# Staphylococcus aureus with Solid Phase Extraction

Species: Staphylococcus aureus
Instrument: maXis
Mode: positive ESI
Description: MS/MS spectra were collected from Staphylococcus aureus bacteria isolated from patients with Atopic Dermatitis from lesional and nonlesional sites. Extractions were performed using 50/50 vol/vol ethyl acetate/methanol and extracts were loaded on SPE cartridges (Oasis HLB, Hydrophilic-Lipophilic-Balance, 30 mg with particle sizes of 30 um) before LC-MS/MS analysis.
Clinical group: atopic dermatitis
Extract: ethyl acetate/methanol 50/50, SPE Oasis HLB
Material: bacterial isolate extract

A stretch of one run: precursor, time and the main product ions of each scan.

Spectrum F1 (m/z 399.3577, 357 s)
397.3264:999 396.9606:525 361.2334:375 349.2617:624 344.8756:350 337.3356:287 336.3211:487 207.1371:537 129.0982:562 116.9639:487

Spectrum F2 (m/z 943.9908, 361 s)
943.9936:999 887.0351:65 761.7789:77 541.1573:141 539.1898:69 321.2227:98 310.0343:83 301.0324:67 270.9135:86 262.0085:81

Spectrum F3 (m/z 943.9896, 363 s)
943.9877:999 899.6217:52 625.1667:64 621.1354:98 468.8392:96 369.7650:89 321.9272:100 321.2093:83 269.9654:98 164.0602:104

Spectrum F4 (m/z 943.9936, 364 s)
943.9888:999 748.1036:136 620.0222:114 557.0667:146 518.7895:105 478.0743:130 439.1463:127 417.0781:108 321.1638:146 261.1736:133

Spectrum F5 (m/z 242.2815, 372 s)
213.0394:717 205.1569:660 195.2093:905 97.0645:999

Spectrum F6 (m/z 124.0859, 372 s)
124.1479:53 124.0868:999 124.0394:198 123.0910:240

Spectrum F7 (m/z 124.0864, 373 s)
124.3332:33 124.1116:135 124.0867:999

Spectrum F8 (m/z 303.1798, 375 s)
303.1772:999 287.2503:186 279.8919:139 248.0936:73 237.0897:328 221.0990:171 203.0879:175 171.0110:204 153.0034:51 147.1213:248

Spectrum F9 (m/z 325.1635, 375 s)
325.1621:812 323.2488:249 304.1814:116 303.1814:999 285.2747:235 283.2670:123 265.2466:170 237.0919:191 222.0958:262 221.0974:126

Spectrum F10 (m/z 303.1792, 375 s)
303.1760:999 301.1378:164 298.9141:116 281.0455:99 237.0889:266 230.1005:74 223.0994:150 221.0996:164 171.0139:215 137.0054:133

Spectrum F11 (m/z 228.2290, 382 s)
228.2324:999 191.1779:176 183.9656:199 163.9657:125 109.0624:133

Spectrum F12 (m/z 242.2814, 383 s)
199.9709:766 180.1783:999

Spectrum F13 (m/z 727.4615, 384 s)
727.4604:999 538.4951:62 355.1997:75 321.1687:59 320.1665:114 271.1515:57 229.1024:95 216.1006:62 199.0867:105 128.9578:138

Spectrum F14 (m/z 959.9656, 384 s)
959.9634:999 958.0531:69 958.0119:62 920.3871:102 901.9915:58 775.7466:69 772.0956:90 367.8205:48 327.2205:74 192.9861:143

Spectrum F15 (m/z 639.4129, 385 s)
639.4072:999 596.8752:125 554.2949:144 553.3068:141 378.0331:133 375.2020:155 321.1778:111 303.1451:227 215.0910:221 138.9018:160

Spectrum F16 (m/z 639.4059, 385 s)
639.4045:999 637.4501:45 636.4362:42 592.9533:33 553.2852:111 429.8904:46 375.2000:29 337.0640:30 317.1375:41 314.7830:55

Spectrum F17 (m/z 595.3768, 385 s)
595.3790:999 571.0378:56 558.0142:42 509.2724:155 469.2424:95 449.2674:65 389.7997:101 274.1311:93 259.0877:80 201.1122:142

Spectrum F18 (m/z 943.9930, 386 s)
905.5052:411 904.9304:999 408.0476:666

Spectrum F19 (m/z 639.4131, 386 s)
639.4072:999 600.1495:43 553.3441:44 420.2321:28 413.1005:25 303.1472:24 245.0710:40 230.1144:34 199.0898:24 153.0452:43

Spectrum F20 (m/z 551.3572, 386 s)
551.3575:999 465.2276:115 452.2265:72 436.8325:46 433.1794:47 329.8573:56 321.9211:32 310.8262:92 272.8649:52 215.0863:95

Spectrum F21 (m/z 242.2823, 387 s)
242.2828:999 242.0580:137 241.0966:67

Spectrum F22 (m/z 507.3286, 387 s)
507.3295:999 505.3338:57 467.1848:47 460.1263:61 458.4806:28 449.2640:45 357.2680:37 319.0038:62 289.1274:57 288.0562:53

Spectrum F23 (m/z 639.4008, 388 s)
639.4051:999 555.3176:103 553.3108:125 553.2624:52 513.2768:49 451.1580:61 375.2135:98 263.0125:72 247.0473:107 199.0950:65

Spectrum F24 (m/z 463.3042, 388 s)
463.2995:999 398.2337:92 377.1879:35

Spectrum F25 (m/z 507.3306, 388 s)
507.3289:999 505.3386:35 505.3093:34 505.2692:36 487.1182:42 421.2189:31 381.1841:43 372.7956:40 265.1317:31 264.0426:34

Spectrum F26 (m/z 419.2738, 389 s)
419.2718:999 402.0972:38 394.2003:52 355.1847:36 352.8937:53 322.6670:45

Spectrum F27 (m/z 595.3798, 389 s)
595.3817:999 593.5633:72 510.2850:53 492.1815:69 428.0603:105 323.1496:119 289.1239:103 243.1288:97

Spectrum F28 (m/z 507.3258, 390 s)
507.3293:999 505.3389:56 387.1863:62 313.2796:92 303.1655:60 260.1143:58 214.9879:55 214.1759:66 127.1452:67 90.9741:85

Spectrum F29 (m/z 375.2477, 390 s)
375.2477:999 373.2402:217 373.1891:376 373.1474:92 370.9185:111 318.0387:63

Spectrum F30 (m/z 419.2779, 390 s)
419.2802:999 417.2555:104 417.1111:38 355.2931:135 354.2877:161 294.1418:145 292.7764:186 275.0276:120

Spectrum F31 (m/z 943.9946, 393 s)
944.0030:999 895.8184:85 886.9888:110 824.9210:87 727.5587:85 707.7516:101 581.2988:78 525.4842:125 325.2379:118 175.1302:160

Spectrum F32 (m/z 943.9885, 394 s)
943.9974:999 765.5203:30 700.8246:28 587.2691:71 533.0761:85 382.0880:81 362.9948:115 299.8712:119 251.0351:47 164.0634:73

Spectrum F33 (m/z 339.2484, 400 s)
339.2479:999 270.0658:83

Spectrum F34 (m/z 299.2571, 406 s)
297.2131:387 297.1450:564 257.2516:677 243.1955:870 178.1009:870 93.0702:999

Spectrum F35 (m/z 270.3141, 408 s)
270.3135:999 191.1799:80

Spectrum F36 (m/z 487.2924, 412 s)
487.2876:713 432.2274:198 431.2302:999 376.1802:147 376.1617:180 375.1670:779 320.1100:101 319.1085:568 263.0453:503 178.9698:92

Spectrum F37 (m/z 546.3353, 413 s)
509.2728:158 489.2863:124 487.2962:999 431.8281:152 431.2294:410 376.1285:109 375.1708:628 319.1071:271 263.0453:470 119.0846:164

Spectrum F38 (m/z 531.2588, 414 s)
531.2592:999 516.2480:50 487.2862:162 441.0676:52 431.2148:50 376.1740:99 375.1612:61 350.8766:61 349.9028:68 331.0798:46

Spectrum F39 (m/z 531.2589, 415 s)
531.2627:999 468.9929:75 431.2407:236 431.2037:131 198.9191:121

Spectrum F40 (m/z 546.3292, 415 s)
509.2830:172 488.2966:377 487.2948:999 431.2385:193 376.1713:275 375.1711:453 319.1099:409 264.0464:175 263.0538:202 119.0881:251

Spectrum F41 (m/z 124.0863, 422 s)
124.3129:46 124.2943:60 124.0889:999 123.9680:109

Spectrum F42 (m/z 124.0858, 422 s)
124.0860:999 124.0386:152 123.9591:117 123.0629:144

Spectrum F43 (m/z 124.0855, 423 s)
124.0859:999 124.0342:163

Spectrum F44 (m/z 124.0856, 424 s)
124.0835:999 99.9447:102

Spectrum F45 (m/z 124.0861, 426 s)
124.1113:151 124.0844:999 124.0413:140 123.0807:154 123.0474:127

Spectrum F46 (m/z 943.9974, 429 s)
943.9965:999 909.0407:75 828.9479:122 767.4966:97 767.4763:68 734.8366:47 649.9666:140 577.1931:122 519.2617:68

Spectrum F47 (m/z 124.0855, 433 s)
124.1403:39 124.0852:999 123.9251:45 123.0867:271

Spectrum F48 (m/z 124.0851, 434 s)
124.0849:999 115.9644:112

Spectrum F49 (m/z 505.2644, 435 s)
505.2602:999 503.2953:83 502.3767:140 464.1969:128 445.1282:198 438.2455:190 380.0800:215 379.1363:54 307.8653:103 136.0525:326

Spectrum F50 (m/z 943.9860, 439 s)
943.9929:999 885.3986:51 622.7923:99 551.5095:56 485.1196:73 410.8587:210 399.1801:137 257.0700:141

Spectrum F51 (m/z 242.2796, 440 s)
242.2821:999 181.0448:145 108.0411:51

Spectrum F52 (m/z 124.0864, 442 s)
124.1424:46 124.0878:999 123.0831:115

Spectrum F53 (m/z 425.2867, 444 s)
425.2864:999 407.2562:36 367.2785:34 307.9547:54 305.8650:79 223.1205:44 151.1927:36 132.9863:53

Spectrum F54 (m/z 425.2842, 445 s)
425.2844:999 409.0264:27 388.1374:20 301.1032:27 288.9148:10 253.0505:18 188.9662:26 170.1169:7

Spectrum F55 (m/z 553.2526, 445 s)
551.6302:663 551.5114:999 550.6159:364 511.4859:719 509.9230:374 446.9037:523 357.9128:374 125.0605:607 113.1307:513 95.0892:504

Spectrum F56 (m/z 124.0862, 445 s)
124.0850:999 124.0458:99 123.0734:74

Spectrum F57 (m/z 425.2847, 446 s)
425.2893:999 386.1312:43 367.3416:58 332.1131:46 237.1627:37 80.9493:65

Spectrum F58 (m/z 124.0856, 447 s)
124.0852:999 124.0579:77 123.0956:94 123.0762:109

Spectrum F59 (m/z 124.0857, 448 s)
124.0845:999 124.0406:165 123.0622:40

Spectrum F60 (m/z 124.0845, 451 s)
124.0869:999 105.9524:44

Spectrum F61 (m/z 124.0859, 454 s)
124.0865:999 83.0613:107

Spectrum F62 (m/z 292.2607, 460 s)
292.2607:999 246.2137:167 231.1099:190 166.0926:181

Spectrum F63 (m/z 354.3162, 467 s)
354.3191:999 331.3003:701 331.2249:170 314.2876:236 313.2880:185 292.2535:148 115.0391:139 107.9644:150 106.9648:142 104.0685:281

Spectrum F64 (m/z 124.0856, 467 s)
124.0849:999 107.0601:31

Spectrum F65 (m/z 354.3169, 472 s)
354.3156:374 332.3092:314 331.3045:999 314.2956:196 313.2909:566 244.9903:178 230.1402:170 224.0124:222 113.0787:170 95.0198:244

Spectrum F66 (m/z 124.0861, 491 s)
124.0846:999 124.0341:60 123.0880:101

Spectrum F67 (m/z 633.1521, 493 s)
633.1594:999 466.9842:227 372.0984:497 357.0618:227 343.9980:261 302.0496:206 288.0070:236 279.1584:201 271.1169:197 226.9500:206

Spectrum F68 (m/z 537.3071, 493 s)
537.3077:999 535.2481:15 534.4080:41 333.0888:23 282.2886:47 281.2918:48 268.9395:45 184.8853:21

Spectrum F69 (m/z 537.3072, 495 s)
537.3098:999 535.0640:48 519.0018:42 437.3222:74 335.1400:64 299.3055:66 299.0196:60 236.8787:44 211.1335:62 190.9068:51

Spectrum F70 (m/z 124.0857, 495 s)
124.0844:999 124.0327:39 123.0933:27

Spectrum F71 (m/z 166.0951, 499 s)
166.0986:999 124.0815:111

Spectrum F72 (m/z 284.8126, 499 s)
283.1517:999 242.2501:372

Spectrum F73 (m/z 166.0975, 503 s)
166.0980:999 143.9719:180

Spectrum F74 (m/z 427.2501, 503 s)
427.2493:999 279.0791:140 266.0689:164 265.0674:130 237.1171:204 229.0023:360 198.9964:156 197.0064:234 179.9976:124 164.9791:178

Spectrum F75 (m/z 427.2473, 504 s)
427.2514:999 345.1418:92 230.9828:72 229.0103:79 214.9849:178 212.9996:82 210.9877:80 194.9961:154 178.9947:107 127.1095:77

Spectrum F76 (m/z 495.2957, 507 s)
495.3028:999 429.1783:153 318.8111:101 261.1814:112 217.0804:71 134.9663:131

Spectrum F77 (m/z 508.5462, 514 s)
508.5488:999 492.3531:130 353.2787:113 284.8156:148 281.8419:144 256.2664:260 185.1500:197 184.8882:169 163.0717:190

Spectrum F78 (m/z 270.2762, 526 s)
270.2791:999 115.0305:72

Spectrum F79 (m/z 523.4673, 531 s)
523.4610:999 520.5416:158 477.8356:69 399.2913:147 307.1825:259 299.1910:174 277.1499:204 225.2254:143 190.8984:239 111.1158:208

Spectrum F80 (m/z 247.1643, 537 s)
247.1624:819 206.1388:99 148.0853:260 125.0717:312 124.0873:999

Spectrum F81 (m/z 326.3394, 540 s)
326.3385:999 270.2768:96 125.0804:138

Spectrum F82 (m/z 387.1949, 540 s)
387.1959:999 385.3725:171 385.2599:197 385.2317:135 345.2161:131 339.3592:175 313.0432:139 284.8128:160 176.9751:190 118.0969:204

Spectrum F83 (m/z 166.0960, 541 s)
166.0972:999 124.0894:288

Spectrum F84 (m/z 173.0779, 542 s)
173.0811:999 173.0571:200 172.1717:418

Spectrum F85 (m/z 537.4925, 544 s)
537.4882:999 535.3424:138 396.9700:113 299.0571:118 298.3529:175 282.2780:248 281.2983:146 253.1385:113 217.7769:110 123.1154:141

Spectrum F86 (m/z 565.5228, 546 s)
563.3331:276 382.9504:176 327.3385:400 310.3114:999 309.3349:202 299.3107:309 283.2786:261 282.2760:996 281.2870:331 111.1134:187

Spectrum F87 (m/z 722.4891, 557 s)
664.4562:471 663.4473:999 607.3915:322 552.5000:258 551.5055:430 551.3249:194 496.2679:152 495.2638:262 439.2018:382 327.0767:146

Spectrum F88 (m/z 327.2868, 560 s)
327.2861:999 309.1239:85 271.2663:140 252.2390:134 162.1207:94 145.0525:91

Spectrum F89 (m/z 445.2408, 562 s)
445.2369:999 443.3548:233 443.2812:266 398.2323:281 357.1832:228 345.1385:224 292.0761:190 277.0542:185 225.1139:262 95.0485:238

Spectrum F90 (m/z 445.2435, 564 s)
443.3181:872 443.2286:957 419.9698:999 400.2288:914 368.1541:786 359.0313:999 341.1868:744 241.1075:893 188.9119:808 95.0405:701

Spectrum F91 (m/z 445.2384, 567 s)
445.2394:999 443.2919:288 393.2337:62 382.8240:148 341.2000:190 280.0259:144 279.1200:117 275.1299:179 275.0773:171 191.9016:155

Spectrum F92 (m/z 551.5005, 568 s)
551.5027:999 549.3545:49 349.0858:33 207.2014:44 197.1895:45 179.1776:33 123.1044:41 111.1095:47 98.1032:42 95.0870:85

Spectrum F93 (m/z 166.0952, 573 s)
166.0942:999 148.0903:116

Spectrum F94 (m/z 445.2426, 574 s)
443.3076:603 399.2414:999 350.1340:716 341.2210:791 279.0167:339 151.0856:867

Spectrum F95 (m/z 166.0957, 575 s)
166.0986:999 124.0876:264

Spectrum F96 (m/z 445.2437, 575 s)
445.2391:999 443.3498:213 443.2944:80 443.1660:123 399.2379:133 354.2264:170 330.2145:137 312.9686:160 307.1653:163 269.0974:203

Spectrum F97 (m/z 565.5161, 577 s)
565.5156:999 563.5685:173 563.3769:613 517.1459:177 408.9614:182 342.8179:200 308.2906:327 306.8222:309 265.0588:354 249.2415:327

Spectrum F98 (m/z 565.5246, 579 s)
565.5162:999 563.3054:128 543.0219:176 428.2956:112 400.9947:109 311.3199:114 283.2822:128 282.2801:216 167.1066:119 95.0837:119

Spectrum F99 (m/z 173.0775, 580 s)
173.0760:999 139.9836:90

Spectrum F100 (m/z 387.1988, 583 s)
387.2002:999 385.2590:411 385.2303:249 385.1685:296 379.9241:158 356.8096:229 341.1935:272 297.1208:282 283.1643:129 117.9505:182

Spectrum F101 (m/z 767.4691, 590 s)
767.4782:999 498.2357:116 476.2483:90 451.2093:125 299.1524:108 287.1936:84 229.0018:81 198.9719:436 176.9884:117 168.1105:78

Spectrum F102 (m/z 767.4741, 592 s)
767.4803:999 579.5374:38 497.1884:48 475.2484:55 423.1991:41 423.1777:38 315.2239:33 216.9817:73 198.9702:501 178.9832:61

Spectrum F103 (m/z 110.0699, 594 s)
110.0724:999 108.5151:102 98.5136:111

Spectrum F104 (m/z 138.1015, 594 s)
138.1025:999 98.0773:104 97.0793:82

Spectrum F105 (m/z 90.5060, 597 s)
88.5021:999

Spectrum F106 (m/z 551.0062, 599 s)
525.9940:579 386.7723:789 321.9250:915 292.9363:504 238.9513:487 237.9767:504 229.9182:596 133.9719:579 115.9618:655 95.0106:999

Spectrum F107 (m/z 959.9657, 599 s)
959.9604:999 914.5333:38 825.9634:36 794.8560:32 789.9920:35 634.1437:57 566.0839:57 538.1726:31 318.8584:33 214.9195:33
